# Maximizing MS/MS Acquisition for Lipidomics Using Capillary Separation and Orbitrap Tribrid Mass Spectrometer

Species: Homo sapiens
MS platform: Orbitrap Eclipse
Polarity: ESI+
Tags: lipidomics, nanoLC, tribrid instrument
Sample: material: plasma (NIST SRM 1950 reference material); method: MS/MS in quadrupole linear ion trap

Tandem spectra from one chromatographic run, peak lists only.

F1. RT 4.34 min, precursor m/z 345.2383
68.9901	6
73.0171	2
81.0781	5
83.0290	4
102.0031	25
104.9240	5
123.1670	17
142.1360	3
143.9270	3
162.1500	10
168.9380	5
177.2030	2
181.0600	2
184.1370	4
203.0390	5
203.8530	18
204.1670	16
220.9361	3
222.0350	100
230.9961	4
235.0780	2
243.2890	3
245.1740	3
271.1460	3
278.0500	3
287.2761	2
327.3660	5
328.0150	3

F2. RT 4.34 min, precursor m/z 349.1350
56.9680	26
69.9670	5
71.0830	5
98.9150	14
100.0020	5
110.9230	5
115.1361	5
118.8951	6
121.0991	9
125.0870	6
137.0460	7
140.9970	6
147.0580	100
149.0760	19
184.2270	5
188.8960	6
191.0101	5
205.0181	5
219.0201	6
226.1260	9
229.0470	41
261.0840	7
264.0680	5
270.9860	12
285.1910	7
312.9870	5
332.1481	7
340.2760	5

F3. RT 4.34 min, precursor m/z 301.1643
54.9340	60
58.0600	100
68.9741	23
81.0671	32
84.9950	42
99.0100	37
112.9511	53
120.9180	18
123.0900	66
126.0620	23
143.0401	38
147.0520	16
159.0620	36
173.0410	20
201.8320	14
209.1080	18
211.1050	25
212.9350	15
214.0970	18
215.0511	20
215.9520	26
241.8840	92
255.0350	69
259.9410	29
265.0901	22
282.7720	18
283.2160	80
284.0530	16

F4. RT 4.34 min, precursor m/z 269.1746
54.9520	31
57.0140	5
68.9871	2
71.0010	2
81.0701	5
95.0091	1
97.0090	3
99.0611	100
111.0950	1
251.0510	1

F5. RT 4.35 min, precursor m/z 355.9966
56.9140	3
72.9680	54
73.9580	24
80.9700	7
90.9970	50
92.0421	24
96.9540	7
113.9771	4
138.8370	4
142.1320	3
146.9360	4
159.1790	3
186.9521	9
214.8860	29
232.8580	36
249.1771	11
250.9040	13
262.9561	5
266.0030	4
268.7680	3
269.1501	4
269.7530	13
270.2180	6
275.0900	3
284.9470	25
285.9710	100
315.3820	3
321.1840	3

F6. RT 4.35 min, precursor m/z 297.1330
54.9400	16
57.0531	12
71.0680	9
71.8860	6
72.9610	22
74.0900	7
86.9440	9
91.0430	21
92.0891	18
93.0970	10
95.0940	6
99.1040	30
145.0191	7
162.0141	11
164.0631	10
175.1000	6
182.0680	5
226.0900	55
226.9530	46
228.0271	100
228.9651	22
230.0460	24
265.1720	6
267.9261	18
270.0180	17
280.0081	9
282.1171	18
284.2230	14

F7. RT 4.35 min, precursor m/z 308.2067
59.0340	100
69.9950	10
71.9910	10
85.0330	10
88.0060	22
89.0010	20
91.0580	70
97.1020	13
121.0771	63
123.8560	17
129.1410	40
134.0941	14
135.0080	15
146.9960	18
149.0350	14
150.8620	9
156.0760	10
170.9680	16
176.9541	12
181.1140	11
184.9020	19
203.2391	15
212.9521	11
218.0181	12
246.8301	10
272.8400	10
290.3120	23
291.2711	16

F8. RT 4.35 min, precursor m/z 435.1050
74.9500	7
81.1130	9
84.0781	9
98.9850	100
102.0820	35
123.1581	43
162.1750	7
164.0210	40
171.1090	6
184.1501	13
193.1590	7
202.0970	73
203.0861	6
211.0340	17
234.1720	5
234.7571	8
242.9791	6
244.9750	5
284.1381	16
284.7040	6
285.2180	24
298.8450	7
306.1300	6
321.0670	5
335.3000	50
341.1701	11
364.7101	10
402.1990	6

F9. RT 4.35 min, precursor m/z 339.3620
56.9400	100
69.0060	36
69.9491	12
83.0580	46
83.9731	11
85.0090	12
95.0100	13
97.0561	38
98.8600	12
101.0411	23
105.0150	14
109.0730	24
111.1311	30
117.0781	18
122.0121	15
123.0930	37
125.0550	23
134.9931	18
147.1261	22
171.0920	15
176.9960	15
179.0230	23
209.1240	12
218.1430	12
229.0500	20
265.1920	12
283.1990	13
321.3111	50

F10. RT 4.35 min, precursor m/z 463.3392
73.0040	20
73.9140	5
90.9470	18
92.0150	3
149.0461	11
149.9481	7
166.9091	11
168.0780	5
179.0020	2
223.0320	5
224.9821	6
225.9610	5
239.0560	2
240.8220	4
298.9830	7
326.3340	2
340.8611	4
341.2170	2
342.0070	11
343.8860	3
344.2490	2
359.0050	38
360.0251	100
364.1421	2
430.0461	61
430.7071	3
446.0630	7
446.4500	2

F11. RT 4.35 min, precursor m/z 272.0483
54.9560	21
57.0011	100
57.9580	44
68.9560	22
83.0160	41
84.8810	44
102.1190	72
123.0430	76
125.0301	33
126.9690	35
131.0461	39
135.1341	31
145.1090	26
146.0680	27
150.8211	24
152.9800	43
164.0201	98
174.1340	30
178.1561	26
189.9610	29
191.8841	29
200.8600	21
202.0990	38
212.0031	33
213.1820	36
216.1201	24
237.2650	36
254.0571	48

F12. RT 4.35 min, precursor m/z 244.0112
54.9030	5
57.0471	16
58.0230	4
58.9480	2
61.9830	12
66.9650	5
81.0780	19
84.0301	9
85.0950	13
95.0771	4
99.0330	2
102.0711	100
102.8621	1
113.0831	3
121.0570	2
123.0810	37
128.1420	5
142.9951	9
145.0670	9
162.0450	2
168.9721	2
173.0720	3
183.9981	2
187.0660	2
193.1690	17
201.7990	3
202.1241	25
225.0761	1

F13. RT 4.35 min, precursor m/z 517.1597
73.0220	23
90.9891	10
142.1131	8
167.0000	5
185.0831	7
198.7850	5
213.0620	4
221.0630	64
224.9440	75
227.0471	20
239.0110	100
245.1210	5
246.8400	6
260.0530	5
284.7990	18
288.9330	7
294.9720	26
312.7831	14
318.2670	7
354.9250	26
358.9501	14
376.0540	7
380.7240	7
381.0380	5
410.2280	5
415.2080	4
436.0831	5
449.2870	15

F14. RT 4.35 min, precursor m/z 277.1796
57.0090	35
57.9930	31
59.8930	79
100.9330	19
108.0431	26
109.0020	13
123.0601	71
132.9980	24
136.9400	17
144.9011	20
147.9611	22
157.0751	26
157.9051	65
162.0061	14
168.8480	13
171.0350	13
176.9400	17
184.1390	50
186.1741	13
203.0690	11
203.8080	13
204.2500	11
216.0951	37
217.9181	14
222.2051	47
235.2090	17
236.0700	100
242.1181	13

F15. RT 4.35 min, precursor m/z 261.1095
57.0100	62
70.0771	48
70.9280	27
85.0680	56
89.1060	34
95.0961	80
104.9610	57
112.1360	26
114.1150	25
120.9171	46
122.9850	40
134.9260	30
145.0811	35
147.0571	35
148.9680	100
160.0630	54
161.0070	33
173.0101	45
190.8701	46
201.2451	39
203.2000	29
215.1461	52
219.0621	67
220.0471	30
225.0191	51
233.1071	38
242.8890	55
243.1951	68

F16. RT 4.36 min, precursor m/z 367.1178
56.9530	2
58.9220	2
102.9610	1
226.0251	51
243.2340	6
244.0110	100
245.0981	1
261.2010	2
262.0720	6

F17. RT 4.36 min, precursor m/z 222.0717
57.0301	2
73.0640	100
73.9850	39
75.0260	6
75.9810	2
80.9550	3
86.0030	4
87.0631	5
90.9940	74
91.9641	46
93.0800	2
93.9901	2
95.0561	5
100.0711	2
108.9990	2
122.0621	2
125.0970	2
137.9471	1
140.0330	5
142.9550	1
151.0871	2
161.8981	3
166.0770	3
179.0181	1
195.9250	2
204.0650	91
207.1861	2
208.0180	4

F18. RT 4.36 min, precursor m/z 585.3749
84.0811	17
102.1050	62
108.0881	6
123.0860	23
127.8981	7
149.9370	10
159.0891	6
184.1500	100
189.2170	6
199.1320	12
202.1050	64
203.0130	6
284.1761	73
284.9891	9
298.0871	9
328.3600	6
330.3770	8
345.2790	11
385.4680	30
445.4850	6
449.6580	11
467.4380	9
478.2510	6
485.0100	28
485.4810	38
488.3460	6
508.3000	6
512.6901	8

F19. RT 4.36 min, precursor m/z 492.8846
90.8930	14
102.0680	5
123.1220	4
123.8291	3
158.9230	5
175.2190	3
202.0611	3
211.0480	9
216.1840	4
220.8810	44
226.7840	3
251.1870	5
284.7340	3
288.9050	100
298.7570	4
311.0070	3
344.1800	3
353.3190	3
356.7770	8
357.1510	7
374.6870	5
385.1510	5
385.9360	6
392.1600	5
404.9550	5
428.4281	2
443.0600	3
448.8151	3

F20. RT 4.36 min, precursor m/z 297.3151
54.9110	23
56.9580	15
69.0970	8
72.9420	23
74.0441	4
75.0241	7
81.0750	12
83.1160	7
84.9690	3
90.9840	25
92.1210	3
93.0130	5
95.1200	6
97.0170	9
120.9360	2
123.0960	3
133.1620	3
137.0530	3
209.1450	3
225.0710	32
226.1630	16
227.1030	100
228.0670	3
228.9680	17
261.1910	2
265.1411	3
281.1020	8
282.8770	11

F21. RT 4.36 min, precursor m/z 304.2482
54.9360	8
57.0731	3
57.9350	2
66.9680	2
69.0350	48
72.9421	2
81.0730	4
82.9981	4
99.1160	10
102.0200	2
109.1311	3
111.1411	100
113.0220	11
133.0931	1
135.0340	1
142.8980	5
144.1451	2
162.9700	3
199.0860	4
215.0030	7
215.9860	1
225.0921	3
247.9680	1
257.8750	1
286.0721	2
287.0310	3
287.3461	3
298.8860	1

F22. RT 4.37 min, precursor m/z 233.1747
56.9330	100
58.9410	98
69.0520	23
84.9560	68
92.9760	26
95.0300	49
100.0090	23
105.0200	18
118.9371	25
128.9290	19
131.0510	27
145.1200	20
149.0341	21
159.0730	82
162.9971	35
169.0290	18
173.1930	68
175.1780	43
177.0981	42
186.8180	29
187.1440	28
191.2180	23
194.7650	17
197.2180	24
205.2131	30
215.1590	75
218.0510	19
218.9000	19

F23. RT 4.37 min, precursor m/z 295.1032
57.0841	22
71.0630	13
73.0201	44
74.0610	15
75.0100	21
81.0190	16
84.0621	13
87.0951	14
87.9930	14
91.0140	31
91.9221	14
93.0740	28
99.0500	34
166.0510	17
181.9260	21
192.1560	11
226.0690	91
226.9530	98
227.8480	100
228.1941	72
229.0230	15
229.9750	21
234.2410	30
279.8570	17
280.2230	20
281.0780	17
281.9001	13
284.0970	55

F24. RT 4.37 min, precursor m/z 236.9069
56.9471	49
58.9111	100
80.9691	18
82.9821	21
103.0791	17
105.0031	41
107.1070	40
109.0471	34
111.1180	22
121.0901	40
125.0971	24
135.0370	36
137.1050	28
140.9300	16
142.0020	14
145.1810	15
148.9550	15
158.9950	24
160.8810	25
161.1950	13
177.1470	26
179.0930	36
181.1170	30
191.2080	43
200.8400	12
209.1011	16
219.0370	36
220.0730	84

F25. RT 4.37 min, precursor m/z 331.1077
55.0170	4
73.0920	4
81.0840	5
88.9730	4
91.0110	11
91.9741	5
98.9821	100
100.9480	3
108.0130	36
109.1010	2
110.9640	3
121.0310	4
133.0741	2
137.1151	3
171.0280	3
175.0241	3
194.8111	4
216.8951	3
229.0110	7
241.1620	5
242.0140	3
243.1711	2
249.1531	2
259.0031	6
271.2020	5
273.3071	3
313.2561	7
331.1090	52

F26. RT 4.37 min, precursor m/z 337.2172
56.9220	20
58.9530	26
66.8841	12
68.9301	9
87.1000	12
97.0650	12
101.0171	100
111.1080	11
123.1181	36
173.1261	8
184.0701	13
189.0770	7
195.0930	7
197.0070	11
202.0130	26
215.1310	25
226.0391	6
243.1330	9
246.1391	16
250.7940	6
257.3090	8
258.0070	7
263.8210	13
284.1990	14
303.0470	8
309.9151	11
316.9990	6
320.8600	6

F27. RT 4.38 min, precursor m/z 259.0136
54.9510	22
56.9860	45
69.0660	20
80.9820	20
85.9680	30
94.9490	18
99.0390	49
101.0080	58
104.9650	20
106.9521	18
111.0270	72
123.0931	59
128.8671	40
139.0010	18
147.0140	17
158.9080	73
160.9511	41
163.1251	25
167.0281	43
175.0130	44
177.0641	25
182.8650	17
185.0311	26
187.0020	31
212.9790	48
214.9060	100
217.0070	21
241.1891	17

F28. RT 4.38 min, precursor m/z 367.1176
56.9640	5
58.9070	17
84.9090	23
87.0141	5
101.1040	100
123.9740	3
131.0381	3
142.1020	3
145.0050	3
155.0320	3
156.1780	3
173.1470	3
226.0390	33
227.0040	54
243.9250	60
244.9951	81
259.1910	5
260.9700	3
261.8970	9
262.9650	3
268.8640	3
271.3250	3
286.9360	4
304.3480	4
321.9340	4
340.0150	3
351.1861	3
351.8980	3

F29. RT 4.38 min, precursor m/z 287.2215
57.0640	14
62.9560	23
64.9740	7
68.9900	53
83.0081	13
97.0321	7
99.0550	100
108.9801	7
111.0701	44
123.1221	20
159.0010	10
160.8930	19
161.9180	23
162.9650	11
166.9380	7
171.0210	12
173.1820	8
175.0120	9
196.9320	7
217.9401	13
225.0040	7
226.2760	8
227.0211	10
228.9951	7
241.0081	9
268.8180	8
269.1560	11
270.9730	13

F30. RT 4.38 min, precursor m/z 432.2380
80.9260	3
88.9670	3
91.0570	10
99.0890	11
119.1291	100
123.0240	5
133.0461	5
134.9950	34
146.8530	8
160.0750	3
202.9540	4
225.8870	3
227.9581	4
231.9790	3
281.1770	8
282.9900	3
309.1761	3
320.2400	3
344.1280	3
346.0661	7
357.9680	3
360.1721	5
360.9390	7
361.3710	5
361.8730	12
396.0710	4
414.0121	17
415.2520	7

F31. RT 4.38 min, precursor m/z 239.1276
56.9631	15
58.9390	6
69.0320	9
71.0410	6
72.9731	51
80.9650	6
83.0550	4
85.0690	4
89.1140	22
90.9850	59
95.1311	13
97.1040	5
99.0551	4
104.9881	18
108.9261	3
118.9450	4
123.0720	9
132.9311	9
137.1060	6
139.0020	4
148.9770	3
163.0961	7
179.0511	4
181.0310	4
183.1070	4
193.2471	4
211.1511	6
221.0741	100

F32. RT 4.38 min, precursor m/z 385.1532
57.0820	11
72.9750	11
74.1061	9
89.0000	9
90.9910	15
101.0400	31
111.0530	51
129.0180	100
146.9980	51
149.0371	10
149.9791	6
151.0170	9
168.0020	6
223.8981	9
224.9891	17
226.0810	16
227.0690	44
227.9621	26
239.0481	13
239.9180	7
241.0280	7
241.9450	6
247.1550	11
285.0831	10
297.9290	9
300.0930	8
302.0440	14
354.9950	18

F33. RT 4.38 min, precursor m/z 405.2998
56.9351	49
71.0071	92
72.9330	25
91.0710	22
149.0700	66
150.1101	26
150.8380	22
167.0160	42
168.9180	48
221.9980	54
222.7611	18
223.1280	48
223.8701	63
224.2200	25
224.9101	34
226.0740	57
227.0300	86
227.9361	72
239.9701	42
241.2990	60
242.1031	79
295.9631	18
296.9301	32
298.0260	100
299.8981	29
300.2211	26
302.2650	81
316.1071	24

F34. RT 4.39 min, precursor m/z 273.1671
56.9130	29
58.9320	43
68.9490	56
70.9341	35
80.9940	100
83.0911	40
84.9920	66
90.9611	49
96.9440	47
107.0360	58
108.1291	42
110.9381	31
121.1320	63
123.0180	70
134.9800	69
136.9670	39
147.1070	32
148.9421	91
164.9730	37
173.1991	44
183.0740	74
187.0720	71
189.1890	40
198.8950	34
216.8090	41
232.9590	63
247.0750	43
257.0930	91

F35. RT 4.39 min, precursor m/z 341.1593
55.0271	14
56.9581	15
66.9581	8
71.0391	12
72.9710	75
75.0650	11
81.0220	18
83.0050	7
84.0141	7
91.0080	90
92.0181	9
92.8881	20
99.0041	8
101.0111	10
101.9081	9
105.0420	64
123.0620	30
124.9611	9
143.0760	12
145.0860	21
163.1250	100
202.1370	56
215.0250	10
216.2070	15
220.0890	17
240.2620	10
325.2690	8
327.0131	30

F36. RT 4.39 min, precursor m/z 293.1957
43.0360	2
57.0260	13
59.0030	6
85.0310	5
101.0570	24
101.9761	11
112.1360	2
123.1060	7
132.9560	4
139.8940	5
140.8310	2
143.1000	5
156.8070	11
161.1070	21
164.0130	100
164.9981	4
171.0330	14
182.0681	8
188.1551	2
194.1711	5
201.9240	4
212.1350	3
217.0420	6
220.2080	3
221.0640	14
238.0670	21
251.8790	3
276.9360	6

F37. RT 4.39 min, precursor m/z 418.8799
56.9490	27
69.0311	4
71.0280	95
74.9040	4
91.0370	36
107.0421	6
148.8501	100
157.0610	4
166.9060	5
189.1840	6
202.9570	4
220.7711	8
239.2290	5
282.7710	35
292.1970	5
300.8371	3
305.0670	5
310.8500	4
311.2170	4
345.1990	7
346.8470	4
350.7660	11
351.1000	16
355.2740	5
358.6560	4
369.0901	6
377.1210	6
401.0860	4

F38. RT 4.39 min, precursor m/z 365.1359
58.9011	54
81.1080	61
84.0841	40
98.8770	56
101.0100	73
102.1380	62
111.1021	44
123.1080	63
135.8290	54
140.1380	39
142.9821	40
145.1820	95
150.9151	77
156.9170	29
161.0320	62
193.2470	88
224.8820	44
246.9940	33
249.0460	36
251.2080	42
262.3100	35
294.0130	32
306.1220	100
308.9510	39
327.4010	42
329.0520	59
345.0680	28
346.9110	29

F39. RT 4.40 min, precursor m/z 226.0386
54.9811	100
56.9830	3
66.9640	1
68.9820	2
71.0860	2
73.0530	19
81.0550	2
83.0451	47
84.9740	12
85.9140	3
91.0330	14
93.0421	1
95.0141	3
97.0630	1
99.1010	2
103.0060	1
108.9450	2
111.0920	2
113.1220	1
120.9980	2
123.0461	3
125.1501	1
139.0481	1
149.1450	2
209.2080	4

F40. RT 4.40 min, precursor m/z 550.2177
149.0081	45
167.1161	29
221.0830	86
222.1350	52
223.1520	46
224.0450	27
224.9950	15
226.0491	57
226.9620	33
239.0071	64
240.0820	75
241.0680	100
242.1010	49
295.0910	34
296.1230	58
297.0040	34
298.1410	43
299.9980	36
301.0270	45
302.0530	24
314.8111	19
316.0250	15
356.2910	14
357.9901	27
359.8600	15
370.2090	17
371.8391	47
372.3761	27

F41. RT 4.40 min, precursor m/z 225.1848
54.9271	100
57.0240	3
67.0731	2
69.0320	5
73.0420	1
78.9771	12
81.0380	28
83.0680	2
95.0371	4
97.0901	3
99.0850	3
105.0220	36
109.1200	2
121.0950	1
123.0860	2
133.0490	2
137.0680	2
147.0200	7
151.0450	2
165.0450	3
169.0680	2
197.1300	2
207.1630	2
209.0660	6
211.0210	3

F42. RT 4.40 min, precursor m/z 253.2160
57.0220	70
59.0350	16
66.9760	16
68.9970	24
71.0221	24
79.0220	13
81.0130	23
82.9391	22
85.0580	17
95.0650	33
97.0550	15
99.0390	91
109.0800	29
112.9761	16
123.0200	42
137.0211	12
140.9740	100
150.8790	20
155.1570	13
159.0001	12
161.0270	13
179.2081	40
193.1511	19
197.1140	99
207.1231	15
225.0320	15
228.8680	13
235.0811	15

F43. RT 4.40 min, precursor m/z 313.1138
54.8921	51
56.9590	3
57.8950	1
73.0100	2
79.0130	4
81.0230	30
85.0071	1
91.0760	100
92.0171	53
95.0720	1
97.0840	2
107.0790	1
110.9900	1
124.9930	1
148.9780	45
149.9001	33
153.1370	3
173.1331	1
184.0360	1
191.8850	1
223.7890	1
224.2580	1
225.0930	60
226.0650	9
227.9420	4
242.1190	2
296.1100	2

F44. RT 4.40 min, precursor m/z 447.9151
73.0200	19
74.8870	8
99.0010	100
141.9131	10
148.9890	13
149.8730	13
168.0741	17
168.9970	11
183.9730	9
208.8770	71
210.8750	25
223.8711	8
226.0681	9
226.8301	8
239.9790	8
318.8930	14
320.7521	33
321.0930	17
343.7691	11
358.8351	8
359.4160	11
360.1540	21
360.8230	23
361.2470	20
361.9880	84
367.8721	11
412.9560	13
430.9560	13

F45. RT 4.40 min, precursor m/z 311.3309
55.0011	2
56.9990	5
58.9571	1
69.0140	2
71.0700	3
72.9540	23
83.0901	1
85.0720	4
90.9881	18
95.1040	2
97.1270	2
100.9320	2
109.1460	4
111.0380	3
123.0681	2
133.0810	1
137.0100	1
149.0300	2
221.0390	82
223.2110	3
225.0540	43
227.0150	8
229.0531	2
238.1680	3
238.9750	100
251.0110	1
265.1800	1
293.1161	3

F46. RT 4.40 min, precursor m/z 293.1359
56.9980	16
58.0021	8
58.9690	25
61.8891	6
69.0901	6
71.0711	7
81.0470	16
83.1150	12
85.0590	9
101.0891	100
102.1180	30
123.0410	35
125.1300	6
137.0781	8
143.0671	8
145.1120	8
148.9181	26
157.0250	5
165.1260	5
171.1791	10
177.2021	6
184.1501	8
193.0310	12
202.1080	27
208.9121	6
225.0590	9
264.7971	5
275.1900	12

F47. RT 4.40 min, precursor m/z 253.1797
56.9240	69
57.9950	56
58.9060	29
70.0400	34
83.0970	41
86.9040	42
92.0530	49
93.0310	34
94.9770	38
96.0310	43
99.0000	74
100.0700	29
105.0940	37
109.0531	71
111.1461	30
112.0770	36
121.1210	31
124.0171	33
133.9460	33
138.1111	50
140.1521	32
145.0110	67
149.1521	50
159.0200	44
191.1561	39
198.2350	100
208.0440	70
235.8421	75

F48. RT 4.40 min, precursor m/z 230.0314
43.9200	18
55.0240	22
56.9851	37
69.0670	27
84.9191	39
88.9690	100
100.0210	84
100.9710	55
106.0381	19
106.9590	36
108.0150	24
109.0540	39
111.0600	26
115.0130	27
125.1510	16
129.9480	16
134.9511	17
137.1360	25
146.0720	16
148.1430	24
156.1281	21
159.0301	21
175.9431	16
176.8290	19
184.1141	64
202.1060	70
204.2320	20
212.0441	52

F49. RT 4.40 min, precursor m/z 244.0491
56.9150	7
57.9880	6
69.0551	52
72.9490	17
81.0450	11
83.0070	23
84.0750	32
99.0250	22
102.0141	22
111.0790	15
115.0810	100
129.1310	7
146.1341	11
146.9461	7
160.0650	8
161.9770	41
169.0920	10
171.9790	14
188.9880	7
193.1000	9
204.0491	10
205.1461	7
211.1110	10
215.8350	6
217.9370	12
222.9451	9
228.2121	11
229.2221	8

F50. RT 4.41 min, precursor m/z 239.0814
54.9010	5
56.9540	11
58.9811	4
69.0280	6
71.0590	5
72.9430	23
75.0231	3
81.0440	7
82.9780	4
85.0811	3
89.0431	12
90.9960	38
95.0661	5
97.0931	8
99.1300	3
105.0580	17
109.1200	8
111.0170	3
121.1411	4
123.1350	10
133.0891	5
137.0160	6
149.0210	5
154.9070	3
167.0760	4
203.1750	4
221.0810	63
239.0831	100

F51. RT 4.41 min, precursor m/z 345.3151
56.9550	9
69.0900	9
81.0790	7
84.0601	6
91.0471	7
97.1190	18
100.8970	6
102.0580	100
109.0600	7
123.1500	33
140.0101	6
163.2100	6
165.0650	9
169.0461	26
184.1090	9
204.0620	49
204.9200	6
205.2320	10
221.8450	90
222.1761	74
227.0430	20
245.1640	20
261.1181	9
271.1201	10
284.2281	7
285.1160	7
299.1050	7
327.1970	10
